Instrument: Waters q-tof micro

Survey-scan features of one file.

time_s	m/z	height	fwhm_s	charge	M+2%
34	104.107	3.4e4	2	1	-
34	246.170	1.3e4	3	1	-
35	153.139	1.3e4	2	1	-
35	123.056	3.9e4	2	1	1
36	114.091	1.7e4	2	1	-
38	171.150	1.2e4	3	1	-
42	384.772	1.6e4	3	2	-
48	304.300	1.7e4	3	1	-
54	149.024	1.9e4	4	1	2
63	326.380	4.9e4	3	1	4
67	400.343	2.2e4	3	-	-
67	284.332	1.5e4	3	1	2
68	371.364	1.5e4	3	1	6
70	426.358	2.5e4	3	-	-
71	496.339	2.6e4	3	1	5
72	402.358	4.3e4	3	1	4
73	695.362	1.4e4	4	1	-
73	659.287	1.3e4	4	-	-
74	637.305	7.1e4	3	1	8
74	682.362	3.5e4	3	1	9
74	654.332	2.7e4	3	1	10
74	675.261	2.0e4	5	1	18
82	330.337	2.0e4	2	1	5
85	563.420	1.3e6	3	1	6
85	184.074	1.3e5	3	1	1
85	1147.815	3.4e4	3	1	22
85	1125.834	1.8e4	2	1	21
85	585.401	1.1e5	5	1	-
86	601.375	3.3e4	6	1	-
90	399.395	1.4e4	3	1	3
94	524.371	1.7e4	3	1	-
96	430.389	1.3e4	4	-	-
109	538.387	2.5e4	3	1	6
133	429.241	3.2e4	3	1	12
133	391.285	2.4e4	3	1	-
133	149.024	6.7e4	3	1	1
133	413.267	4.1e4	3	1	4
147	955.571	2.3e4	4	1	26
163	338.343	1.5e5	3	1	3
163	675.678	1.9e4	2	1	13
